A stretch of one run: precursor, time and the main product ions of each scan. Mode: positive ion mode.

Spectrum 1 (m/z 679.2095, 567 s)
# LARGE [above 20% of base peak]
337.103 / 365.133 / 366.136
# SMALL [below 20%]
338.104 / 339.109 / 367.140

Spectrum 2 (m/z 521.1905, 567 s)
# LARGE [above 20% of base peak]
177.087 / 184.885 / 269.859 / 300.792 / 317.167 / 337.115 / 365.134 / 399.190 / 436.871 / 454.868

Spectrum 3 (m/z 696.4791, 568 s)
# LARGE [above 20% of base peak]
115.108 / 117.090 / 173.152 / 231.189 / 381.113 / 693.526 / 694.031 / 694.534
# SMALL [below 20%]
503.046 / 694.863

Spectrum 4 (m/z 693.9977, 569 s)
# LARGE [above 20% of base peak]
173.150 / 175.131 / 231.189 / 365.133 / 366.139 / 685.013 / 686.022 / 686.531 / 691.875 / 692.198

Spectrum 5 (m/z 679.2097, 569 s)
# LARGE [above 20% of base peak]
337.102 / 365.134 / 366.138
# SMALL [below 20%]
338.105 / 339.115

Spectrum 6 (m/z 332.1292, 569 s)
# LARGE [above 20% of base peak]
105.031 / 149.059
# SMALL [below 20%]
106.041 / 109.074 / 124.898 / 149.016 / 150.063 / 268.204 / 277.172

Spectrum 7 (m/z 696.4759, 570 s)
# LARGE [above 20% of base peak]
173.153 / 693.532 / 694.031 / 694.530
# SMALL [below 20%]
115.110 / 117.088 / 381.119 / 685.010 / 693.861 / 694.197

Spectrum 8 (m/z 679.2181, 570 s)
# LARGE [above 20% of base peak]
337.102 / 365.133
# SMALL [below 20%]
338.106 / 339.109 / 366.139 / 367.137

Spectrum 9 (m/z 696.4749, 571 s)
# LARGE [above 20% of base peak]
693.528 / 694.032 / 694.531
# SMALL [below 20%]
115.108 / 173.152 / 231.194 / 337.102 / 685.519 / 687.496 / 693.868

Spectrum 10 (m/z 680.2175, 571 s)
# LARGE [above 20% of base peak]
337.103 / 365.134 / 366.137
# SMALL [below 20%]
338.106

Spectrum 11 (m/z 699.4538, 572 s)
# LARGE [above 20% of base peak]
696.009 / 696.509 / 697.010
# SMALL [below 20%]
173.150 / 337.099 / 365.133 / 687.989 / 688.501 / 695.528 / 697.510

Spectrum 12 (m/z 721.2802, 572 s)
# LARGE [above 20% of base peak]
107.966 / 177.086 / 205.112 / 283.252 / 327.872 / 345.127 / 381.109 / 414.314 / 714.948 / 719.621

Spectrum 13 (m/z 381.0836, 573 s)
# LARGE [above 20% of base peak]
107.976 / 123.941 / 141.108 / 143.118 / 229.155 / 231.061 / 282.948 / 288.196 / 314.912 / 379.196

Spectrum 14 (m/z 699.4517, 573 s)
# LARGE [above 20% of base peak]
696.004 / 696.509 / 697.008
# SMALL [below 20%]
115.110 / 173.150 / 233.172 / 337.101 / 429.281 / 687.994 / 697.507

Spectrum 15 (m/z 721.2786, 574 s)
# LARGE [above 20% of base peak]
135.074 / 283.261 / 321.205 / 365.130 / 524.918 / 541.727 / 715.884 / 718.532 / 718.623 / 719.106

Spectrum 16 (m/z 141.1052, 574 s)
# LARGE [above 20% of base peak]
112.084 / 113.088
# SMALL [below 20%]
98.959 / 121.035

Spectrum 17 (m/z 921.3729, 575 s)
# LARGE [above 20% of base peak]
247.930 / 321.928 / 341.934 / 433.941 / 453.937 / 545.957 / 565.959 / 677.976 / 789.986 / 790.985

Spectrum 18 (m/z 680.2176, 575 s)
# LARGE [above 20% of base peak]
337.103 / 365.134 / 366.138
# SMALL [below 20%]
338.106 / 367.139

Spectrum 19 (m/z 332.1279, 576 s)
# LARGE [above 20% of base peak]
149.058
# SMALL [below 20%]
105.031 / 150.061

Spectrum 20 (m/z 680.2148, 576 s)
# LARGE [above 20% of base peak]
337.103 / 365.133 / 366.137
# SMALL [below 20%]
338.104 / 339.107

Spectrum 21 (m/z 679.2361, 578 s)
# LARGE [above 20% of base peak]
337.102 / 365.134 / 366.138
# SMALL [below 20%]
338.105 / 367.144

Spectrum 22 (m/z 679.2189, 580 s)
# LARGE [above 20% of base peak]
337.103 / 365.134 / 366.138
# SMALL [below 20%]
338.104 / 367.138

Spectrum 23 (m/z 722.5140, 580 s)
# LARGE [above 20% of base peak]
115.110 / 117.088 / 175.961 / 269.712 / 283.264 / 365.138 / 381.107 / 719.867 / 720.224 / 720.629

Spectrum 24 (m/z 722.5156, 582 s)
# LARGE [above 20% of base peak]
173.154 / 175.134 / 232.203 / 283.258 / 337.098 / 381.111 / 418.652 / 685.446 / 714.045 / 715.038

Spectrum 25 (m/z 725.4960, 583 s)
# LARGE [above 20% of base peak]
722.551 / 723.054 / 723.550
# SMALL [below 20%]
173.154 / 233.174 / 289.228 / 337.102 / 381.098 / 714.043 / 722.327

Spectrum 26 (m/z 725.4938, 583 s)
# LARGE [above 20% of base peak]
722.549 / 723.052 / 723.552
# SMALL [below 20%]
173.152 / 174.156 / 337.102 / 714.028 / 714.539 / 716.516 / 722.320

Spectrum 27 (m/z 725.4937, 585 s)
# LARGE [above 20% of base peak]
337.099 / 722.549 / 723.051 / 723.549
# SMALL [below 20%]
115.110 / 173.153 / 241.200 / 381.113 / 716.505 / 722.316

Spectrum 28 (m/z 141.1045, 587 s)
# LARGE [above 20% of base peak]
112.085
# SMALL [below 20%]
98.069 / 99.966 / 100.113 / 113.088 / 139.072

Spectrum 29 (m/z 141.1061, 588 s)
# LARGE [above 20% of base peak]
109.024 / 112.086
# SMALL [below 20%]
97.061 / 98.071 / 99.074 / 113.086 / 116.967

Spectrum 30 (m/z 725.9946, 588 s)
# LARGE [above 20% of base peak]
337.104 / 722.548 / 723.053 / 723.552 / 724.057
# SMALL [below 20%]
115.112 / 173.150 / 365.134 / 369.255 / 381.111

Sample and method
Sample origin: Homo sapiens
MS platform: maXis
Sample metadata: material: skin swab
Title: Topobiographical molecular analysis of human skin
